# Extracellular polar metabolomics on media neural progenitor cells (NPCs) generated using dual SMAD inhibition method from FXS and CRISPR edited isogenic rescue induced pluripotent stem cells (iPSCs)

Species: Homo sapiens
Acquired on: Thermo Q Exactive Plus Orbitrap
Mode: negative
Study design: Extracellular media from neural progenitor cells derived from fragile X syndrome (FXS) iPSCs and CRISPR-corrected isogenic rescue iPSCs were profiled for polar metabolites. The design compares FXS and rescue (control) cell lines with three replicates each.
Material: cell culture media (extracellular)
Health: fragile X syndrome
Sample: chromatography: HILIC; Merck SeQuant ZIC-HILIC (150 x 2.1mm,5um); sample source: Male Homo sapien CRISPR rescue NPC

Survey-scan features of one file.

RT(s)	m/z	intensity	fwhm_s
525	150.030	1.7e5	6
525	156.029	1.5e5	41
525	232.084	1.2e5	4
525	169.050	1.2e5	9
525	177.040	1.1e5	38
525	185.045	1.0e5	27
525	155.035	9.8e4	20
525	149.035	9.2e4	7
525	221.093	8.6e4	4
525	125.071	8.5e4	9
525	155.045	8.2e4	23
525	299.982	8.0e4	14
527	74.992	2.8e5	33
527	134.096	1.4e5	29
527	267.012	1.4e5	12
527	111.044	9.6e4	58
527	193.061	9.0e4	11
527	247.039	7.9e4	10
528	204.066	1.2e5	33
528	152.071	1.2e5	26
528	134.061	9.7e4	7
528	143.053	9.0e4	17
528	144.029	8.7e4	16
528	157.030	8.1e4	6
530	131.038	1.2e5	6
530	194.081	8.8e4	6
530	169.061	8.1e4	10
531	134.051	4.2e5	70
531	161.052	1.1e5	9
531	185.111	7.8e4	14
533	94.976	1.8e5	9
533	195.066	9.3e4	6
534	157.013	3.8e5	31
534	158.046	1.9e5	7
534	120.019	1.7e5	7
534	112.015	1.6e5	19
534	169.050	1.5e5	14
534	158.071	1.4e5	17
534	111.055	1.3e5	17
534	157.086	1.2e5	9
534	94.971	1.1e5	6
534	209.934	1.0e5	19
535	132.029	3.6e5	29
535	110.974	1.6e5	111
535	183.077	1.1e5	63
535	124.015	1.0e5	11
535	148.039	8.4e4	11
537	161.037	1.2e5	11
538	134.041	4.6e5	19
538	190.050	1.2e5	7
538	134.071	1.1e5	6
538	98.035	9.2e4	6
538	93.044	9.2e4	9
538	157.030	9.2e4	10
538	146.024	8.8e4	36
538	134.054	8.3e4	6
538	84.044	8.2e4	7
538	121.032	8.2e4	6
538	137.060	8.2e4	16
538	144.029	8.1e4	9
538	215.032	7.6e4	7
538	219.051	7.6e4	6
539	363.983	9.2e4	29
540	117.054	1.0e5	33
540	207.066	9.4e4	30
540	532.135	8.3e4	23
540	156.951	8.2e4	30
541	134.056	9.0e4	10
541	193.050	8.2e4	11
543	190.017	4.8e5	29
543	191.056	1.6e5	14
543	221.066	1.3e5	42
543	232.084	1.0e5	7
543	161.038	1.0e5	20
543	155.035	9.8e4	9
543	217.072	9.4e4	6
543	243.049	8.2e4	11
543	91.039	7.5e4	6
543	234.928	7.4e4	6
544	274.105	2.7e5	11
545	134.041	3.9e5	10
545	94.992	3.3e5	21
545	182.045	8.9e4	20
547	166.061	9.7e4	6
547	154.086	8.5e4	13
547	260.023	7.9e4	11
548	134.959	1.3e5	46
548	139.003	9.5e4	20
548	137.060	9.2e4	7
548	164.034	9.1e4	14
548	219.077	8.6e4	6
548	205.050	7.5e4	9
550	156.066	9.2e4	11
550	153.066	8.3e4	10
551	286.912	5.1e5	66
551	147.029	4.5e5	71
551	210.931	4.1e5	86
551	288.909	2.2e5	73
551	296.038	1.5e5	23
551	131.038	1.4e5	10
551	185.092	1.0e5	40
551	313.931	1.0e5	127
551	190.050	1.0e5	61
551	156.029	9.4e4	20
551	134.972	9.0e4	29
551	134.030	8.7e4	6
551	287.912	8.0e4	73
553	74.992	2.8e5	31
554	134.041	4.1e5	10
555	177.077	3.3e5	10
555	94.976	1.6e5	7
555	133.996	1.3e5	21
555	90.985	1.0e5	13
555	161.036	1.0e5	27
555	153.030	9.3e4	43
555	185.111	8.0e4	20
555	143.053	7.5e4	16
555	94.950	7.3e4	7
555	125.071	7.3e4	9
557	95.012	1.9e5	31
557	191.057	1.4e5	7
557	134.071	1.4e5	10
557	158.071	1.2e5	26
557	133.991	1.0e5	7
557	95.060	8.2e4	21
558	134.041	4.1e5	10
558	94.992	3.1e5	10
558	212.093	1.6e5	9
558	240.020	1.0e5	19
558	179.082	9.6e4	13
558	205.050	8.6e4	11
560	134.035	7.9e5	11
560	108.019	5.6e5	10
560	110.035	4.6e5	10
560	172.062	4.1e5	10
560	138.066	2.8e5	10
560	146.035	2.6e5	9
560	173.082	2.6e5	10
560	116.024	2.4e5	9
560	133.040	2.4e5	9
560	158.046	2.4e5	10
560	166.061	2.2e5	9
560	119.060	2.2e5	7
560	228.088	2.2e5	9
560	164.046	2.1e5	10
560	225.089	2.1e5	8
560	161.082	2.0e5	7
560	201.077	2.0e5	14
560	152.045	2.0e5	9
560	135.066	1.6e5	9
560	176.046	1.4e5	7
560	138.030	1.3e5	17
560	162.077	1.3e5	16
560	191.093	1.2e5	13
560	364.889	1.2e5	54
560	178.072	1.2e5	20
560	229.084	1.1e5	7
560	124.015	9.4e4	14
560	221.154	8.8e4	19
560	103.998	8.1e4	7
560	93.045	7.8e4	13
560	88.011	7.8e4	7
560	227.068	7.6e4	6
561	145.013	4.7e5	16
561	137.060	8.0e4	7
561	169.061	7.4e4	9
563	134.041	4.0e5	11
563	120.011	3.5e5	19
563	155.035	9.7e4	6
563	162.055	7.9e4	13
564	260.999	2.4e5	19
564	241.012	1.6e5	16
564	170.081	1.3e5	87
564	124.006	1.3e5	49
564	259.013	7.6e4	16
565	124.050	3.8e5	6
565	94.992	3.3e5	6
565	94.976	1.9e5	13
565	123.901	1.4e5	90
565	208.061	1.1e5	64
565	151.983	8.5e4	9
565	157.030	8.1e4	23
567	74.992	2.9e5	16
567	152.071	1.3e5	58
567	144.029	9.5e4	16
567	117.054	8.6e4	11
567	91.039	7.9e4	23
567	193.061	7.5e4	11
567	180.957	7.4e4	9
568	134.050	4.1e5	66
568	207.066	1.2e5	63
568	209.934	1.0e5	26
568	111.044	9.3e4	16
570	134.041	3.9e5	13
570	192.066	1.3e5	34
570	81.033	1.1e5	19
570	213.077	9.1e4	7
571	103.002	5.1e5	16
571	94.992	3.1e5	6
571	146.035	2.1e5	13
